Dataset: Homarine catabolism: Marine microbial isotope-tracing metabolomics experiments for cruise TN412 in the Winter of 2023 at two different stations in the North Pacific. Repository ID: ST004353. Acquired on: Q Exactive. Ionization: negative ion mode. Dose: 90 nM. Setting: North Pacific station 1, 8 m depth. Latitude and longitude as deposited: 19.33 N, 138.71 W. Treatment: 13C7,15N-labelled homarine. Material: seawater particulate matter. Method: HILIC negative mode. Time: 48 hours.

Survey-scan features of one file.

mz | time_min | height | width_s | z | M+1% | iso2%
82.953 | 0.08 | 7.5e6 | 3 | - | - | -
122.035 | 0.08 | 3.7e6 | 4 | - | - | -
84.950 | 0.08 | 2.9e6 | 5 | - | - | -
98.024 | 0.08 | 2.8e6 | 4 | - | - | -
136.051 | 0.08 | 2.3e6 | 6 | - | - | -
96.008 | 0.08 | 2.0e6 | 5 | - | - | -
86.024 | 0.08 | 2.0e6 | 4 | - | - | -
82.029 | 0.08 | 1.9e6 | 4 | - | - | -
108.020 | 0.08 | 1.7e6 | 4 | - | - | -
75.008 | 0.08 | 1.5e6 | 3 | - | - | -
145.051 | 0.08 | 1.1e6 | 6 | - | - | -
131.035 | 0.08 | 6.2e5 | 7 | - | - | -
72.008 | 0.08 | 4.8e5 | 4 | - | - | -
159.067 | 0.08 | 3.3e5 | 5 | - | - | -
71.013 | 0.08 | 2.9e5 | 6 | - | - | -
100.039 | 0.08 | 2.7e5 | 5 | - | - | -
87.008 | 0.08 | 2.7e5 | 6 | - | - | -
116.928 | 0.10 | 1.2e7 | 5 | - | - | -
135.944 | 0.10 | 4.3e6 | 4 | - | - | -
96.959 | 0.10 | 3.2e6 | 4 | - | - | -
94.980 | 0.10 | 2.9e6 | 4 | - | - | -
137.940 | 0.10 | 1.7e6 | 4 | - | - | -
101.982 | 0.10 | 9.8e5 | 4 | - | - | -
85.999 | 0.10 | 8.2e5 | 6 | - | - | -
99.925 | 0.10 | 3.8e5 | 4 | - | - | -
115.003 | 0.10 | 3.5e5 | 5 | - | - | -
76.969 | 0.10 | 3.5e5 | 5 | - | - | -
73.016 | 0.11 | 1.4e7 | 6 | - | - | -
74.024 | 0.11 | 1.3e6 | 5 | - | - | -
88.039 | 0.13 | 2.2e7 | 4 | - | - | -
146.965 | 0.13 | 7.4e5 | 14 | - | - | -
85.028 | 0.13 | 6.9e5 | 7 | - | - | -
61.987 | 0.14 | 4.6e7 | 9 | 1 | 0 | 1
80.964 | 0.16 | 9.2e5 | 21 | - | - | -
400.868 | 0.17 | 2.6e6 | 18 | 1 | 6 | -
347.886 | 0.17 | 8.0e5 | 19 | 1 | 7 | -
367.882 | 0.17 | 6.2e5 | 19 | - | - | -
506.833 | 0.17 | 5.1e5 | 14 | - | - | -
94.979 | 0.25 | 7.0e5 | 12 | - | - | -
80.011 | 0.27 | 6.4e5 | 40 | - | - | -
145.983 | 0.27 | 3.0e5 | 33 | - | - | -
88.039 | 0.29 | 6.7e5 | 18 | - | - | -
109.040 | 0.35 | 4.8e5 | 6 | - | - | -
82.040 | 0.35 | 3.8e5 | 6 | - | - | -
92.024 | 0.35 | 2.8e5 | 6 | - | - | -
61.001 | 0.40 | 4.3e5 | 89 | - | - | -
94.979 | 0.46 | 6.3e5 | 8 | - | - | -
61.987 | 0.49 | 3.2e6 | 5 | - | - | -
61.987 | 0.57 | 3.2e6 | 19 | - | - | -
116.928 | 0.60 | 8.4e5 | 30 | - | - | -
61.001 | 0.60 | 3.5e5 | 6 | - | - | -
109.040 | 0.62 | 5.0e5 | 11 | - | - | -
107.035 | 0.62 | 4.8e5 | 4 | - | - | -
94.979 | 0.67 | 5.9e5 | 10 | - | - | -
106.040 | 0.79 | 2.7e6 | 5 | 1 | 6 | -
91.029 | 0.81 | 3.5e5 | 11 | - | - | -
116.928 | 0.82 | 7.8e5 | 23 | - | - | -
107.035 | 0.88 | 3.1e5 | 11 | - | - | -
61.987 | 0.96 | 2.8e6 | 22 | - | - | -
94.979 | 0.96 | 5.8e5 | 31 | - | - | -
106.040 | 1.09 | 1.8e6 | 4 | 1 | 5 | -
109.040 | 1.09 | 3.3e5 | 5 | - | - | -
65.013 | 1.09 | 3.0e5 | 4 | - | - | -
82.040 | 1.09 | 2.9e5 | 4 | - | - | -
107.035 | 1.09 | 2.9e5 | 4 | - | - | -
106.040 | 1.30 | 4.9e5 | 5 | - | - | -
293.176 | 1.50 | 3.3e5 | 11 | - | - | -
199.170 | 1.50 | 3.1e5 | 10 | 1 | 14 | -
94.979 | 1.53 | 5.7e5 | 26 | - | - | -
61.996 | 1.53 | 4.5e5 | 69 | - | - | -
214.080 | 1.53 | 2.8e5 | 85 | - | - | -
223.020 | 1.58 | 7.0e5 | 6 | - | - | -
162.982 | 1.58 | 3.0e5 | 5 | - | - | -
171.138 | 1.62 | 3.5e5 | 10 | 1 | 12 | -
449.203 | 1.64 | 4.3e5 | 11 | 1 | 19 | -
209.095 | 1.65 | 5.9e5 | 6 | 1 | 13 | -
157.123 | 1.69 | 1.7e6 | 7 | 1 | 10 | -
199.043 | 1.70 | 2.6e5 | 5 | - | - | -
319.140 | 1.79 | 2.9e5 | 8 | 1 | 17 | -
143.107 | 1.81 | 3.9e5 | 7 | - | - | -
159.084 | 1.82 | 9.5e5 | 8 | 1 | 12 | 4
106.040 | 1.90 | 4.3e5 | 5 | - | - | -
160.911 | 1.95 | 4.6e5 | 6 | - | - | -
158.911 | 1.95 | 4.3e5 | 7 | - | - | -
242.176 | 2.01 | 1.1e6 | 9 | 1 | 15 | -
185.027 | 2.01 | 4.9e5 | 7 | 1 | 11 | -
207.012 | 2.02 | 1.7e6 | 5 | 1 | 11 | 5
106.040 | 2.04 | 5.4e5 | 6 | - | - | -
94.979 | 2.07 | 6.2e5 | 25 | - | - | -
94.979 | 2.16 | 6.1e5 | 17 | - | - | -
149.060 | 2.22 | 3.2e5 | 6 | - | - | -
91.021 | 2.23 | 1.8e7 | 6 | 1 | 2 | 4
74.990 | 2.23 | 2.0e6 | 6 | - | - | -
92.021 | 2.23 | 8.8e5 | 6 | - | - | -
115.075 | 2.23 | 6.8e5 | 6 | 1 | 6 | -
93.000 | 2.23 | 6.2e5 | 4 | - | - | -
183.102 | 2.23 | 2.6e5 | 6 | - | - | -
171.011 | 2.25 | 8.3e5 | 5 | 1 | 10 | -
283.265 | 2.27 | 4.4e5 | 408 | - | - | -
225.161 | 2.27 | 3.9e5 | 7 | - | - | -
